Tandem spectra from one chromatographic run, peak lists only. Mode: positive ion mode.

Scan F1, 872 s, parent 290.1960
**LOW ABUNDANCE (≤ 5 %)** 100.9713 / 209.2562 / 219.1261 / 233.1713 / 246.0754
**LESS ABUNDANT (5–20 %)** 217.0869 / 237.1544 / 245.1607
**ABUNDANT (> 20 %)** 255.1199 / 273.1557

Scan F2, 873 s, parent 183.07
**LESS ABUNDANT (5–20 %)** 123.0490 / 138.9891 / 140.1522 / 140.8671 / 150.9244 / 159.8078 / 161.0214
**ABUNDANT (> 20 %)** 154.9624 / 165.0078 / 174.0599

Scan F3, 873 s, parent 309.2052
**LOW ABUNDANCE (≤ 5 %)** 116.9755 / 292.3588
**LESS ABUNDANT (5–20 %)** 227.2759 / 237.2835 / 249.2214 / 250.9646 / 255.2057 / 288.8734
**ABUNDANT (> 20 %)** 273.1531 / 291.0628

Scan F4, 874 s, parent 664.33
**LESS ABUNDANT (5–20 %)** 646.5034
**ABUNDANT (> 20 %)** 508.1307 / 547.0094 / 566.1735 / 584.2123 / 601.4950 / 615.3159 / 628.0499 / 647.4188 / 655.0667

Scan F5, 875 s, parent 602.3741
**LOW ABUNDANCE (≤ 5 %)** 345.2092 / 390.7615 / 477.2819 / 584.3422
**LESS ABUNDANT (5–20 %)** 215.0535 / 347.2414 / 523.2001 / 566.5856
**ABUNDANT (> 20 %)** 567.2431 / 585.1396

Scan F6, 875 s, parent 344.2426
**LESS ABUNDANT (5–20 %)** 234.1738 / 238.2605 / 252.0347 / 256.1605 / 285.1749
**ABUNDANT (> 20 %)** 212.0966 / 274.2724 / 292.1697 / 309.9782 / 327.2566

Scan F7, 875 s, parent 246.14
**LESS ABUNDANT (5–20 %)** 128.9137 / 129.8887
**ABUNDANT (> 20 %)** 110.9608 / 111.8728 / 169.0530 / 169.9791 / 187.0655 / 187.9819 / 227.0148 / 228.1218

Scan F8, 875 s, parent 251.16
**LESS ABUNDANT (5–20 %)** 95.0055 / 116.9661 / 171.0941 / 175.0953 / 197.1493 / 223.0513
**ABUNDANT (> 20 %)** 153.0866 / 193.1066 / 215.0602 / 233.0835

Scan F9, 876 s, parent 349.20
**LESS ABUNDANT (5–20 %)** 207.0804 / 237.0343 / 250.9928 / 261.3291 / 313.2593 / 330.3830 / 331.8394
**ABUNDANT (> 20 %)** 233.1713 / 279.1710 / 331.2217

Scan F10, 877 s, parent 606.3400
**LESS ABUNDANT (5–20 %)** 436.3909 / 458.1659 / 530.3178 / 588.7503
**ABUNDANT (> 20 %)** 184.0639 / 498.2071 / 556.2668 / 570.9685 / 574.5356 / 588.1373

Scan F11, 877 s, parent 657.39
**LESS ABUNDANT (5–20 %)** 521.3668
**ABUNDANT (> 20 %)** 267.1145 / 278.0265 / 413.4580 / 439.1950 / 503.3198 / 610.7869 / 621.5950 / 639.1597 / 649.0035

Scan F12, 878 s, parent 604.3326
**LOW ABUNDANCE (≤ 5 %)** 567.8456
**LESS ABUNDANT (5–20 %)** 249.2159 / 347.0422 / 507.4719 / 550.4042 / 576.2767 / 587.1078
**ABUNDANT (> 20 %)** 486.1504 / 568.3606 / 586.2024

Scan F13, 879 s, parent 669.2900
**LESS ABUNDANT (5–20 %)** 338.9167 / 341.3333
**ABUNDANT (> 20 %)** 340.3159 / 477.2858 / 581.9446 / 610.9786 / 613.4658 / 651.3317

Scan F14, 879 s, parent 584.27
**LOW ABUNDANCE (≤ 5 %)** 372.7987 / 537.8710 / 574.5039
**LESS ABUNDANT (5–20 %)** 466.1839 / 507.7865 / 534.3290 / 549.0984 / 565.8232
**ABUNDANT (> 20 %)** 420.2179 / 438.2472

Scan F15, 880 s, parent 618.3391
**LOW ABUNDANCE (≤ 5 %)** 184.0199
**LESS ABUNDANT (5–20 %)** 485.3370 / 564.4235 / 565.4068 / 582.3329
**ABUNDANT (> 20 %)** 502.2199 / 503.2336 / 583.3802 / 600.3351 / 601.2514

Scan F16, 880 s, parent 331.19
**LOW ABUNDANCE (≤ 5 %)** 247.2738 / 253.0443 / 257.2397 / 271.1970
**LESS ABUNDANT (5–20 %)** 123.0614 / 133.0952 / 165.1005 / 295.1976
**ABUNDANT (> 20 %)** 151.0045 / 313.0919

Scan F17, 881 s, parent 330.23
**ABUNDANT (> 20 %)** 185.1101 / 245.2560 / 259.1331 / 269.1408 / 270.2446 / 277.1937 / 295.2166 / 312.1532 / 313.1086 / 320.6782

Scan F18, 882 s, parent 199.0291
**ABUNDANT (> 20 %)** 68.9079 / 80.8989 / 82.9540 / 92.9809 / 96.9306 / 99.9864 / 107.0003 / 110.9818 / 120.9861 / 157.9235

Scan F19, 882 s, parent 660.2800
**LESS ABUNDANT (5–20 %)** 461.1178 / 560.4167
**ABUNDANT (> 20 %)** 543.3254 / 562.2548 / 574.9809 / 580.5261 / 613.8491 / 624.1575 / 641.7903 / 642.6931

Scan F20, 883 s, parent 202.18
**LESS ABUNDANT (5–20 %)** 96.1176 / 156.8464 / 160.0942 / 174.0290
**ABUNDANT (> 20 %)** 129.8862 / 156.1642 / 160.8954 / 170.1203 / 184.2308 / 185.0179

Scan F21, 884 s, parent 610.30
**LESS ABUNDANT (5–20 %)** 293.0514 / 393.3643 / 456.3004
**ABUNDANT (> 20 %)** 355.0482 / 375.2816 / 474.3009 / 492.0166 / 556.1822 / 574.0280 / 592.0602

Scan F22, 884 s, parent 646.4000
**LESS ABUNDANT (5–20 %)** 215.0954 / 435.0246 / 479.2641 / 523.1288 / 567.1744 / 618.2930 / 629.5864
**ABUNDANT (> 20 %)** 391.3228 / 611.2595 / 628.9639

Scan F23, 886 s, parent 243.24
**LOW ABUNDANCE (≤ 5 %)** 210.9252 / 215.9478
**LESS ABUNDANT (5–20 %)** 159.1466 / 199.1271 / 202.0350 / 225.1195
**ABUNDANT (> 20 %)** 198.1953

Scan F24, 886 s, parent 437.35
**LOW ABUNDANCE (≤ 5 %)** 409.3422
**LESS ABUNDANT (5–20 %)** 387.8580 / 390.7060 / 391.2410 / 396.0344 / 404.9464 / 418.8034 / 419.3455 / 419.9885
**ABUNDANT (> 20 %)** 391.9766

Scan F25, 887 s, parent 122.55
**LESS ABUNDANT (5–20 %)** 95.0833 / 103.9167
**ABUNDANT (> 20 %)** 77.8719 / 85.9244 / 88.0834 / 92.9501 / 94.1108 / 102.0808 / 118.0353

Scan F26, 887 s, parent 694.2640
**LOW ABUNDANCE (≤ 5 %)** 256.0668 / 635.1426
**LESS ABUNDANT (5–20 %)** 674.3732
**ABUNDANT (> 20 %)** 498.2212 / 596.2368 / 614.2851

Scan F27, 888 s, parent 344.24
**LESS ABUNDANT (5–20 %)** 251.0237
**ABUNDANT (> 20 %)** 171.0087 / 210.8763 / 273.2178 / 291.1047 / 298.0964 / 298.9925 / 308.1249 / 308.9189 / 326.3463

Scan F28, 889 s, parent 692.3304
**LESS ABUNDANT (5–20 %)** 531.3195 / 650.7442
**ABUNDANT (> 20 %)** 260.2323 / 478.4760 / 480.1656 / 594.4543 / 629.1597 / 649.2706 / 656.2090 / 656.8120

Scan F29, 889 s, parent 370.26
**LOW ABUNDANCE (≤ 5 %)** 275.1482 / 330.2090
**LESS ABUNDANT (5–20 %)** 171.1910 / 281.0873 / 316.3583 / 328.0905 / 329.0870 / 353.1951
**ABUNDANT (> 20 %)** 299.2178 / 317.1255

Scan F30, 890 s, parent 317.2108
**LESS ABUNDANT (5–20 %)** 149.0905 / 185.1722 / 201.0740 / 203.1332 / 205.1432 / 215.0809 / 253.2458 / 263.1127
**ABUNDANT (> 20 %)** 281.1700 / 299.1092

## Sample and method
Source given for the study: sea water
Acquired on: TSQ Vantage (Thermo Scientific)
Method: reverse phase LC, TSQ Vantage SRM, ESI
Material: surface seawater
Setting: coastal bay, surface water
Study: MetaboLights MTBLS293 - GNPS Metabolites from surface seawater collected in Narragansett Bay
